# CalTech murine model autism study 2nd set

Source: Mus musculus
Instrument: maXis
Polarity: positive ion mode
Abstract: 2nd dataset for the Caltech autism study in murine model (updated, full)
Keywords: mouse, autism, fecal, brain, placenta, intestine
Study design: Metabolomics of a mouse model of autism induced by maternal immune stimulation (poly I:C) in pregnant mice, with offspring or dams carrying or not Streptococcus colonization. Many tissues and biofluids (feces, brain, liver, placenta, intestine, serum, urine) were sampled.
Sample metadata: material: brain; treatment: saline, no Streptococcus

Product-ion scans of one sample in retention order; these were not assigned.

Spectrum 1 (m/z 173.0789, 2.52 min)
```text
#1 100.991[10]
#2 118.994[9]
#3 128.062[6]
#4 131.927[5]
#5 134.098[16]
#6 149.942[5]
#7 150.016[8]
#8 159.040[13]
#9 167.950[6]
#10 168.027[13]
#11 169.944[4]
#12 173.080[100]
```

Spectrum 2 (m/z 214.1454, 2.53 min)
```text
#1 84.959[8]
#2 88.953[7]
#3 94.064[9]
#4 112.081[20]
#5 126.130[8]
#6 131.931[10]
#7 149.941[8]
#8 150.126[19]
#9 155.027[6]
#10 162.013[13]
#11 164.056[6]
#12 165.009[8]
#13 167.055[7]
#14 167.947[11]
#15 168.141[24]
#16 172.137[8]
#17 172.938[13]
#18 172.961[10]
#19 173.937[12]
#20 176.059[4]
#21 192.019[11]
#22 214.146[100]
```

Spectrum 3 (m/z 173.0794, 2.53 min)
```text
#1 90.901[6]
#2 122.022[11]
#3 131.931[20]
#4 137.028[12]
#5 139.003[13]
#6 149.941[58]
#7 150.014[86]
#8 150.978[9]
#9 154.946[9]
#10 155.101[19]
#11 173.080[100]
```

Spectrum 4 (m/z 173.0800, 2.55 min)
```text
#1 81.070[10]
#2 115.038[3]
#3 131.103[6]
#4 131.957[5]
#5 147.030[10]
#6 149.940[9]
#7 150.008[16]
#8 155.109[20]
#9 156.114[5]
#10 162.060[10]
#11 173.076[100]
```

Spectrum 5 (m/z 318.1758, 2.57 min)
```text
#1 99.024[11]
#2 116.066[16]
#3 150.065[18]
#4 184.993[10]
#5 188.041[9]
#6 191.136[9]
#7 200.120[9]
#8 205.105[11]
#9 208.065[10]
#10 211.999[10]
#11 214.182[8]
#12 226.892[9]
#13 240.139[19]
#14 246.147[9]
#15 258.128[10]
#16 264.987[8]
#17 272.169[8]
#18 276.145[9]
#19 294.111[9]
#20 301.178[13]
#21 305.997[9]
#22 318.175[100]
```

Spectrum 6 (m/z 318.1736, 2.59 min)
```text
#1 76.021[11]
#2 133.086[13]
#3 141.070[11]
#4 149.012[11]
#5 162.023[10]
#6 163.110[11]
#7 182.100[11]
#8 194.000[13]
#9 215.999[17]
#10 230.126[11]
#11 230.954[11]
#12 240.144[12]
#13 242.992[12]
#14 260.039[16]
#15 269.878[11]
#16 270.221[11]
#17 272.977[13]
#18 275.175[11]
#19 300.255[11]
#20 302.202[13]
#21 308.036[16]
#22 318.176[100]
```

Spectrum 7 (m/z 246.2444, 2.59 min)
```text
#1 88.077[8]
#2 99.984[7]
#3 116.930[4]
#4 142.122[16]
#5 154.125[7]
#6 171.195[7]
#7 178.054[9]
#8 183.949[5]
#9 187.039[7]
#10 189.002[12]
#11 203.074[5]
#12 214.102[10]
#13 228.223[5]
#14 229.088[7]
#15 229.118[9]
#16 246.247[100]
```

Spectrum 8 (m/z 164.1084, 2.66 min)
```text
#1 84.960[6]
#2 104.052[10]
#3 117.055[9]
#4 119.915[9]
#5 146.096[19]
#6 147.078[6]
#7 149.045[7]
#8 164.108[100]
```

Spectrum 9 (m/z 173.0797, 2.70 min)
```text
#1 83.021[11]
#2 84.960[7]
#3 88.951[13]
#4 125.969[11]
#5 131.932[13]
#6 132.003[27]
#7 144.080[9]
#8 149.027[16]
#9 149.943[18]
#10 150.014[38]
#11 151.015[9]
#12 159.036[6]
#13 167.955[8]
#14 169.942[5]
#15 173.079[100]
```

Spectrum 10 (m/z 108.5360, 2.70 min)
```text
#1 86.008[23]
#2 87.005[5]
#3 97.516[10]
#4 98.513[100]
```

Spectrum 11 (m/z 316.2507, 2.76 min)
```text
#1 85.028[20]
#2 105.028[2]
#3 144.103[6]
#4 149.060[18]
#5 155.137[2]
#6 189.167[2]
#7 200.036[4]
#8 207.100[3]
#9 223.131[2]
#10 227.039[3]
#11 235.036[3]
#12 240.141[2]
#13 244.971[2]
#14 257.175[8]
#15 258.185[2]
#16 268.903[2]
#17 278.219[2]
#18 293.074[2]
#19 295.039[2]
#20 298.217[2]
#21 301.149[3]
#22 316.250[100]
```

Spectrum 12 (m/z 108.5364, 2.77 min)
```text
#1 87.006[91]
#2 90.953[24]
#3 95.016[50]
#4 96.011[100]
#5 98.016[11]
#6 103.954[15]
#7 105.030[20]
#8 106.959[9]
```

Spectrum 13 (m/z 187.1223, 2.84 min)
```text
#1 75.027[5]
#2 93.068[6]
#3 111.079[3]
#4 142.071[6]
#5 144.991[5]
#6 154.067[6]
#7 156.032[4]
#8 159.962[3]
#9 161.059[3]
#10 163.007[3]
#11 163.115[4]
#12 163.942[4]
#13 173.116[4]
#14 174.077[6]
#15 181.125[10]
#16 184.083[5]
#17 187.121[100]
```

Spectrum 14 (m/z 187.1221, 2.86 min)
```text
#1 113.961[7]
#2 115.998[5]
#3 119.001[5]
#4 146.998[5]
#5 163.117[8]
#6 163.940[6]
#7 163.967[12]
#8 164.001[6]
#9 164.061[3]
#10 165.072[6]
#11 173.116[18]
#12 181.003[7]
#13 181.133[5]
#14 183.019[13]
#15 187.121[100]
```

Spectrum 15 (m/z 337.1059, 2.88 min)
```text
#1 74.927[7]
#2 105.071[7]
#3 132.009[7]
#4 149.012[8]
#5 159.048[8]
#6 174.091[7]
#7 212.098[11]
#8 224.981[9]
#9 247.021[8]
#10 247.170[6]
#11 255.077[9]
#12 263.004[9]
#13 278.026[12]
#14 279.099[13]
#15 280.094[6]
#16 290.213[7]
#17 294.071[10]
#18 300.065[8]
#19 317.215[7]
#20 335.178[8]
#21 335.219[18]
#22 337.103[100]
```

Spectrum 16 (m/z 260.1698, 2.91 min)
```text
#1 95.087[10]
#2 97.100[4]
#3 147.995[9]
#4 149.013[6]
#5 156.177[24]
#6 157.179[13]
#7 159.026[8]
#8 167.024[12]
#9 195.044[8]
#10 199.094[12]
#11 205.047[7]
#12 212.970[11]
#13 214.163[11]
#14 218.115[7]
#15 219.021[6]
#16 223.045[10]
#17 225.051[5]
#18 229.053[7]
#19 239.043[7]
#20 242.110[5]
#21 243.141[27]
#22 260.168[100]
```

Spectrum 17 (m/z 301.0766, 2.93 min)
```text
#1 80.950[20]
#2 129.052[20]
#3 142.157[41]
#4 165.012[21]
#5 175.036[26]
#6 183.118[24]
#7 187.038[25]
#8 196.132[25]
#9 200.113[20]
#10 200.146[48]
#11 200.174[20]
#12 202.873[20]
#13 256.086[26]
#14 259.050[30]
#15 259.103[22]
#16 274.108[31]
#17 277.019[42]
#18 282.162[27]
#19 286.151[34]
#20 298.970[32]
#21 299.259[22]
#22 301.079[100]
```

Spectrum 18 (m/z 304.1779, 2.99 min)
```text
#1 113.060[100]
#2 114.062[6]
#3 200.152[7]
#4 286.150[5]
```

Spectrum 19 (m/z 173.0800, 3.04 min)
```text
#1 119.093[11]
#2 131.932[7]
#3 132.904[4]
#4 139.982[7]
#5 149.939[25]
#6 149.991[6]
#7 150.999[6]
#8 157.049[7]
#9 167.953[6]
#10 173.079[100]
```

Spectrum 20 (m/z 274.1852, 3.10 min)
```text
#1 81.066[4]
#2 86.070[3]
#3 87.992[3]
#4 106.004[4]
#5 113.004[4]
#6 115.057[4]
#7 155.156[4]
#8 161.015[5]
#9 170.194[15]
#10 171.207[4]
#11 185.155[4]
#12 214.085[4]
#13 228.182[11]
#14 229.183[5]
#15 231.091[4]
#16 236.068[4]
#17 243.131[5]
#18 254.238[4]
#19 255.254[3]
#20 257.162[11]
#21 264.034[4]
#22 274.185[100]
```

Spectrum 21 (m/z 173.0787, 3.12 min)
```text
#1 84.960[4]
#2 131.929[10]
#3 136.082[4]
#4 137.099[6]
#5 145.105[7]
#6 149.036[7]
#7 149.938[10]
#8 150.017[23]
#9 153.957[6]
#10 154.137[9]
#11 167.950[7]
#12 173.079[100]
```

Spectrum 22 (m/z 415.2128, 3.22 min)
```text
#1 107.084[18]
#2 119.084[100]
#3 135.079[46]
#4 149.062[23]
#5 163.112[18]
#6 165.052[47]
#7 173.086[17]
#8 261.126[15]
#9 267.120[39]
#10 273.014[18]
#11 285.137[15]
#12 323.187[17]
#13 331.106[15]
#14 339.147[18]
#15 341.195[16]
#16 347.009[14]
#17 358.198[15]
#18 395.205[23]
#19 396.210[30]
#20 413.126[15]
#21 413.232[38]
#22 415.218[36]
```

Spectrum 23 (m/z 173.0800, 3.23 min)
```text
#1 84.957[7]
#2 85.947[5]
#3 112.006[4]
#4 113.061[8]
#5 122.019[14]
#6 127.080[7]
#7 130.042[4]
#8 130.065[6]
#9 132.004[16]
#10 146.991[3]
#11 149.941[31]
#12 149.966[9]
#13 150.015[28]
#14 151.942[6]
#15 154.035[8]
#16 156.945[6]
#17 160.037[8]
#18 167.961[8]
#19 170.002[7]
#20 173.080[100]
```

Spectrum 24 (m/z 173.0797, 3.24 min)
```text
#1 104.009[13]
#2 110.975[6]
#3 126.974[8]
#4 131.927[27]
#5 132.003[7]
#6 148.045[10]
#7 149.942[12]
#8 150.013[25]
#9 151.016[7]
#10 155.067[11]
#11 156.989[11]
#12 168.022[7]
#13 168.047[9]
#14 169.998[7]
#15 171.060[5]
#16 173.081[100]
```

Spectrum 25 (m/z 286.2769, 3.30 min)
```text
#1 86.059[6]
#2 107.062[9]
#3 134.061[9]
#4 177.002[8]
#5 184.209[8]
#6 209.055[10]
#7 212.003[8]
#8 215.074[5]
#9 220.103[7]
#10 229.095[7]
#11 239.014[8]
#12 251.042[5]
#13 256.003[5]
#14 263.080[7]
#15 266.033[6]
#16 267.264[10]
#17 267.749[6]
#18 268.213[6]
#19 268.264[35]
#20 269.271[12]
#21 284.275[6]
#22 286.274[100]
```

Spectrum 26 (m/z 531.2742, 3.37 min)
```text
#1 118.088[5]
#2 119.086[100]
#3 120.089[9]
#4 133.065[14]
#5 263.128[15]
#6 397.204[7]
#7 531.274[28]
```

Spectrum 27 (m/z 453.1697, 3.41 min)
```text
#1 167.996[7]
#2 181.047[8]
#3 201.080[5]
#4 203.003[5]
#5 210.075[6]
#6 264.063[6]
#7 265.177[5]
#8 304.977[6]
#9 318.092[6]
#10 319.968[8]
#11 331.207[7]
#12 366.991[6]
#13 371.179[6]
#14 379.109[8]
#15 381.924[6]
#16 402.960[5]
#17 431.078[7]
#18 448.179[8]
#19 451.222[12]
#20 451.264[8]
#21 451.327[11]
#22 453.170[100]
```

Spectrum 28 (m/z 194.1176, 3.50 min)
```text
#1 85.102[9]
#2 110.975[6]
#3 114.951[8]
#4 122.968[5]
#5 123.114[8]
#6 125.120[10]
#7 130.005[9]
#8 135.045[16]
#9 137.048[7]
#10 156.913[8]
#11 157.010[8]
#12 164.032[7]
#13 164.986[9]
#14 167.066[14]
#15 169.956[7]
#16 179.004[12]
#17 194.120[100]
```

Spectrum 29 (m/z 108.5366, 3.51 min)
```text
#1 87.008[100]
#2 95.011[69]
#3 96.015[30]
#4 97.027[52]
#5 98.010[33]
#6 104.040[33]
#7 105.028[32]
```

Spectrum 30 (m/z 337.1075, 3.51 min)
```text
#1 113.034[11]
#2 125.102[17]
#3 173.133[9]
#4 178.059[14]
#5 186.019[11]
#6 189.071[8]
#7 197.078[12]
#8 218.128[8]
#9 220.970[8]
#10 228.997[7]
#11 263.001[11]
#12 274.934[11]
#13 277.223[11]
#14 278.248[14]
#15 291.144[14]
#16 292.896[14]
#17 293.164[7]
#18 307.733[10]
#19 315.872[8]
#20 330.965[10]
#21 335.211[38]
#22 337.109[100]
```

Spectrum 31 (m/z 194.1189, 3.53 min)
```text
#1 97.991[9]
#2 115.077[15]
#3 135.044[58]
#4 148.991[10]
#5 149.011[11]
#6 156.002[17]
#7 161.041[14]
#8 165.129[5]
#9 166.981[17]
#10 170.946[10]
#11 170.974[8]
#12 174.994[9]
#13 177.051[16]
#14 184.094[13]
#15 194.120[100]
```

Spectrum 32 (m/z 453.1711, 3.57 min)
```text
#1 106.904[13]
#2 132.081[12]
#3 183.100[17]
#4 186.980[14]
#5 194.158[14]
#6 216.063[19]
#7 224.041[19]
#8 237.221[16]
#9 264.190[16]
#10 290.787[21]
#11 309.156[20]
#12 311.262[27]
#13 338.094[20]
#14 362.167[13]
#15 368.445[14]
#16 388.967[18]
#17 407.996[19]
#18 408.490[15]
#19 429.998[17]
#20 432.236[18]
#21 450.237[14]
#22 453.172[100]
```

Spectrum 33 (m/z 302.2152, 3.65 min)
```text
#1 81.071[14]
#2 86.985[7]
#3 88.038[11]
#4 95.081[7]
#5 109.100[18]
#6 111.116[13]
#7 122.027[6]
#8 147.081[6]
#9 167.054[6]
#10 168.060[9]
#11 181.196[17]
#12 198.089[9]
#13 205.042[7]
#14 213.170[13]
#15 239.037[6]
#16 256.220[6]
#17 258.028[7]
#18 265.005[6]
#19 282.279[18]
#20 285.181[15]
#21 287.188[12]
#22 302.218[100]
```

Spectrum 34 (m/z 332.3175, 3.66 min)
```text
#1 122.080[5]
#2 125.943[4]
#3 131.075[4]
#4 138.026[4]
#5 149.064[10]
#6 150.063[4]
#7 166.994[4]
#8 175.079[4]
#9 177.035[4]
#10 183.167[8]
#11 184.918[5]
#12 187.948[4]
#13 196.981[4]
#14 205.042[4]
#15 276.016[5]
#16 284.295[4]
#17 298.061[8]
#18 298.107[4]
#19 313.211[4]
#20 327.950[5]
#21 330.287[4]
#22 332.314[100]
```

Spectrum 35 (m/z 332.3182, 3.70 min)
```text
#1 88.077[2]
#2 95.087[2]
#3 118.090[2]
#4 118.922[1]
#5 122.079[2]
#6 149.062[1]
#7 176.987[1]
#8 177.038[1]
#9 221.025[1]
#10 284.074[1]
#11 284.295[23]
#12 285.298[8]
#13 315.314[1]
#14 324.708[1]
#15 332.319[100]
```

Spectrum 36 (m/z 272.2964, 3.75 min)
```text
#1 85.101[3]
#2 132.075[4]
#3 146.964[3]
#4 177.144[3]
#5 190.963[4]
#6 194.089[3]
#7 205.046[2]
#8 209.037[3]
#9 227.121[3]
#10 230.224[2]
#11 230.946[4]
#12 236.096[5]
#13 237.961[4]
#14 237.985[3]
#15 240.138[3]
#16 241.138[2]
#17 254.280[2]
#18 256.952[3]
#19 263.132[2]
#20 272.298[100]
```

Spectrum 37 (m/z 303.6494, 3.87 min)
```text
#1 80.878[9]
#2 83.082[11]
#3 92.058[11]
#4 95.088[12]
#5 104.109[11]
#6 118.919[15]
#7 131.006[16]
#8 136.933[12]
#9 143.086[13]
#10 154.939[20]
#11 159.122[10]
#12 166.062[12]
#13 167.032[12]
#14 180.961[26]
#15 181.028[11]
#16 184.075[100]
#17 198.224[25]
#18 198.969[24]
#19 228.978[19]
#20 240.097[40]
#21 256.207[22]
#22 285.190[10]
```

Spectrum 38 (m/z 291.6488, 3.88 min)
```text
#1 95.020[11]
#2 104.108[36]
#3 131.002[13]
#4 136.932[17]
#5 140.064[11]
#6 149.011[10]
#7 162.950[16]
#8 163.010[10]
#9 167.053[17]
#10 172.953[14]
#11 180.958[17]
#12 184.075[100]
#13 198.967[37]
#14 209.125[12]
#15 210.968[30]
#16 213.981[10]
#17 216.979[20]
#18 228.974[18]
#19 240.094[33]
#20 249.186[14]
#21 258.044[16]
#22 283.148[24]
```

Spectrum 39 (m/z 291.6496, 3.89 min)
```text
#1 104.106[69]
#2 112.990[20]
#3 118.923[33]
#4 125.002[24]
#5 131.001[48]
#6 139.003[23]
#7 145.105[29]
#8 154.941[23]
#9 166.074[21]
#10 167.040[23]
#11 172.952[70]
#12 180.967[27]
#13 181.041[20]
#14 184.072[100]
#15 197.066[19]
#16 210.976[18]
#17 228.977[48]
#18 229.987[21]
#19 240.098[62]
#20 246.994[33]
#21 253.097[18]
#22 283.149[60]
```

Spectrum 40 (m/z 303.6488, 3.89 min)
```text
#1 97.101[23]
#2 98.970[25]
#3 105.067[21]
#4 130.992[25]
#5 154.936[25]
#6 167.049[24]
#7 180.969[21]
#8 184.077[100]
#9 198.971[26]
#10 201.097[21]
#11 211.152[25]
#12 221.172[30]
#13 229.023[26]
#14 236.104[23]
#15 240.101[43]
#16 241.114[35]
#17 256.213[27]
#18 261.110[23]
#19 261.993[23]
#20 275.002[26]
#21 285.190[21]
#22 301.669[36]
```

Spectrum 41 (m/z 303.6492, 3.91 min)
```text
#1 91.055[60]
#2 95.087[54]
#3 101.040[64]
#4 119.086[52]
#5 122.082[50]
#6 137.009[50]
#7 141.070[62]
#8 159.048[66]
#9 172.952[48]
#10 173.134[42]
#11 180.959[68]
#12 184.081[52]
#13 185.069[42]
#14 198.230[60]
#15 214.049[64]
#16 216.048[66]
#17 216.961[60]
#18 230.906[100]
#19 235.977[44]
#20 259.990[60]
#21 286.192[70]
#22 302.125[56]
```

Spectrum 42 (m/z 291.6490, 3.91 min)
```text
#1 83.870[100]
#2 95.047[63]
#3 104.088[89]
#4 109.102[80]
#5 112.990[83]
#6 136.064[77]
#7 142.978[77]
#8 184.073[100]
#9 185.011[97]
#10 199.971[66]
#11 206.978[83]
#12 219.015[83]
#13 221.109[77]
#14 227.083[94]
#15 227.990[91]
#16 233.180[80]
#17 239.983[71]
#18 240.938[66]
#19 251.064[86]
#20 263.825[77]
#21 265.050[69]
#22 269.898[71]
```

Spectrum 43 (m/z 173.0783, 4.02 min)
```text
#1 84.963[18]
#2 131.994[7]
#3 134.018[7]
#4 144.985[8]
#5 149.941[6]
#6 150.014[37]
#7 151.985[5]
#8 153.936[7]
#9 154.131[7]
#10 167.953[6]
#11 168.032[12]
#12 173.081[100]
```

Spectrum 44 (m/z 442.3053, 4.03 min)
```text
#1 90.058[4]
#2 132.077[100]
#3 133.103[8]
#4 183.101[4]
#5 184.070[4]
#6 209.934[4]
#7 256.992[5]
#8 305.247[4]
#9 307.216[6]
#10 337.233[4]
#11 343.116[5]
#12 346.061[6]
#13 351.020[6]
#14 362.108[5]
#15 372.043[6]
#16 388.172[5]
#17 390.372[5]
#18 393.837[4]
#19 431.213[5]
#20 437.987[5]
#21 440.141[4]
#22 442.304[88]
```

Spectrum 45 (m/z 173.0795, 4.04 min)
```text
#1 122.018[11]
#2 129.053[11]
#3 132.007[9]
#4 144.942[7]
#5 149.939[10]
#6 150.015[37]
#7 151.015[13]
#8 155.086[12]
#9 155.955[10]
#10 169.950[10]
#11 173.082[100]
```

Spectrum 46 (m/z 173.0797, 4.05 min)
```text
#1 84.080[6]
#2 93.021[7]
#3 97.101[10]
#4 100.969[4]
#5 100.993[5]
#6 122.966[7]
#7 128.058[6]
#8 130.041[6]
#9 131.934[5]
#10 149.995[5]
#11 150.015[9]
#12 151.942[5]
#13 173.078[100]
```

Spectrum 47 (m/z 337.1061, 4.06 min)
```text
#1 167.145[8]
#2 168.085[7]
#3 172.947[6]
#4 185.051[7]
#5 211.201[6]
#6 226.906[8]
#7 250.880[9]
#8 265.057[6]
#9 266.963[8]
#10 269.215[7]
#11 272.022[6]
#12 274.137[8]
#13 275.115[8]
#14 277.017[7]
#15 278.001[8]
#16 280.929[11]
#17 289.219[6]
#18 303.016[6]
#19 324.129[11]
#20 335.192[9]
#21 335.277[6]
#22 337.104[100]
```

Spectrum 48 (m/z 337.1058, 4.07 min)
```text
#1 145.054[9]
#2 150.048[9]
#3 157.032[7]
#4 157.119[7]
#5 170.959[8]
#6 171.113[8]
#7 185.023[10]
#8 189.091[6]
#9 195.122[9]
#10 225.043[7]
#11 244.876[6]
#12 247.132[10]
#13 263.155[6]
#14 265.189[8]
#15 267.998[12]
#16 273.220[10]
#17 300.842[8]
#18 309.976[9]
#19 318.001[6]
#20 335.110[7]
#21 335.207[10]
#22 337.106[100]
```

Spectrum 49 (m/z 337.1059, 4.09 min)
```text
#1 86.099[5]
#2 95.086[6]
#3 97.067[7]
#4 133.062[6]
#5 163.005[7]
#6 188.088[5]
#7 198.968[6]
#8 207.135[6]
#9 208.071[5]
#10 209.069[4]
#11 218.121[6]
#12 237.156[6]
#13 239.044[4]
#14 254.998[6]
#15 257.193[5]
#16 262.085[5]
#17 276.152[5]
#18 299.182[5]
#19 313.104[4]
#20 319.288[7]
#21 335.220[12]
#22 337.105[100]
```

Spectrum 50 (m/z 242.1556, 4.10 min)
```text
#1 121.078[5]
#2 145.064[2]
#3 149.137[2]
#4 153.071[3]
#5 159.947[3]
#6 165.159[5]
#7 173.112[5]
#8 179.107[3]
#9 184.110[3]
#10 186.126[4]
#11 198.092[3]
#12 213.116[5]
#13 213.170[3]
#14 214.134[3]
#15 214.156[9]
#16 219.954[2]
#17 222.949[4]
#18 223.169[3]
#19 224.133[4]
#20 224.177[3]
#21 232.958[2]
#22 242.153[100]
```

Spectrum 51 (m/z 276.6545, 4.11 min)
```text
#1 81.071[16]
#2 104.105[15]
#3 139.033[21]
#4 149.018[19]
#5 154.944[17]
#6 158.043[17]
#7 162.952[23]
#8 163.010[19]
#9 166.063[20]
#10 167.049[20]
#11 172.953[20]
#12 184.039[18]
#13 184.074[100]
#14 185.929[19]
#15 192.956[16]
#16 198.958[20]
#17 213.936[16]
#18 214.937[19]
#19 228.978[39]
#20 235.057[21]
#21 274.015[28]
#22 275.115[19]
```

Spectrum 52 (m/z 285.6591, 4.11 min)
```text
#1 85.100[35]
#2 88.080[37]
#3 104.105[88]
#4 112.995[58]
#5 118.922[82]
#6 136.929[37]
#7 154.940[29]
#8 163.019[34]
#9 172.108[37]
#10 181.971[37]
#11 184.073[57]
#12 198.967[32]
#13 200.145[32]
#14 210.957[31]
#15 212.113[32]
#16 212.154[49]
#17 216.981[63]
#18 228.985[62]
#19 240.104[71]
#20 270.191[42]
#21 277.164[100]
#22 284.158[42]
```

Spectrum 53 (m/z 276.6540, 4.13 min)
```text
#1 97.101[26]
#2 99.984[20]
#3 104.102[18]
#4 112.989[47]
#5 120.962[21]
#6 149.012[46]
#7 154.946[30]
#8 158.043[42]
#9 166.076[28]
#10 167.047[20]
#11 173.013[24]
#12 180.955[24]
#13 184.074[100]
#14 185.079[20]
#15 198.965[37]
#16 210.974[24]
#17 216.984[20]
#18 219.134[23]
#19 235.174[19]
#20 240.093[25]
#21 267.841[36]
#22 271.005[20]
```

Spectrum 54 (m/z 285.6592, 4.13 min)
```text
#1 104.106[21]
#2 118.926[30]
#3 124.999[20]
#4 134.034[30]
#5 157.106[27]
#6 158.936[25]
#7 171.064[22]
#8 180.958[32]
#9 184.073[100]
#10 184.110[30]
#11 190.963[48]
#12 196.075[28]
#13 198.966[22]
#14 216.975[28]
#15 244.271[41]
#16 245.261[27]
#17 258.120[25]
#18 268.970[22]
#19 269.268[29]
#20 273.014[35]
#21 276.897[22]
#22 277.152[57]
```

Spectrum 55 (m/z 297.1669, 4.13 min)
```text
#1 104.107[42]
#2 154.941[28]
#3 161.109[21]
#4 172.958[20]
#5 184.074[51]
#6 187.034[31]
#7 187.084[20]
#8 191.159[19]
#9 199.941[20]
#10 214.954[24]
#11 235.167[35]
#12 240.242[33]
#13 253.128[20]
#14 268.955[19]
#15 270.976[19]
#16 274.014[35]
#17 277.156[100]
#18 284.837[20]
#19 285.143[19]
#20 286.164[44]
#21 293.702[22]
#22 294.140[28]
```

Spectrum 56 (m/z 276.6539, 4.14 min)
```text
#1 104.111[38]
#2 139.033[45]
#3 149.987[31]
#4 153.911[41]
#5 158.026[56]
#6 162.948[41]
#7 167.046[33]
#8 181.047[41]
#9 184.070[94]
#10 190.960[34]
#11 198.921[55]
#12 199.025[56]
#13 236.982[34]
#14 242.103[42]
#15 244.993[47]
#16 248.794[42]
#17 256.008[100]
#18 260.085[53]
#19 271.874[36]
#20 272.997[33]
#21 273.811[34]
#22 275.130[58]
```

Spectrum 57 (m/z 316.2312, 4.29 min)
```text
#1 76.020[11]
#2 86.991[9]
#3 104.099[7]
#4 139.098[8]
#5 147.082[9]
#6 149.059[31]
#7 150.067[8]
#8 212.238[30]
#9 213.207[8]
#10 222.001[13]
#11 244.216[8]
#12 255.311[7]
#13 256.945[8]
#14 270.232[22]
#15 273.222[9]
#16 275.933[8]
#17 281.134[8]
#18 292.051[8]
#19 297.108[8]
#20 298.316[8]
#21 305.816[8]
#22 316.230[100]
```

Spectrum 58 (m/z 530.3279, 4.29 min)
```text
#1 106.048[4]
#2 119.084[5]
#3 135.120[7]
#4 188.217[7]
#5 199.147[5]
#6 210.021[4]
#7 242.287[6]
#8 283.297[7]
#9 299.168[5]
#10 389.307[100]
#11 390.305[17]
#12 401.781[6]
#13 415.101[4]
#14 427.098[4]
#15 459.188[5]
#16 463.759[6]
#17 475.205[5]
#18 527.006[5]
#19 527.380[14]
#20 528.272[6]
#21 528.320[9]
#22 530.322[41]
```

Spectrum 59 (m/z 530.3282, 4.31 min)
```text
#1 79.052[11]
#2 104.109[8]
#3 131.089[12]
#4 160.127[12]
#5 177.165[11]
#6 228.903[7]
#7 257.017[7]
#8 257.262[7]
#9 272.988[7]
#10 299.179[7]
#11 389.303[100]
#12 390.317[28]
#13 399.431[8]
#14 458.281[7]
#15 458.736[7]
#16 464.714[8]
#17 484.247[7]
#18 512.140[7]
#19 520.512[8]
#20 522.364[10]
#21 527.376[23]
#22 530.326[24]
```

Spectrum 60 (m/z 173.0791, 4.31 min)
```text
#1 95.077[8]
#2 102.972[9]
#3 128.986[10]
#4 131.931[8]
#5 132.001[10]
#6 133.930[5]
#7 137.058[10]
#8 149.935[8]
#9 150.002[9]
#10 153.959[8]
#11 173.078[100]
```
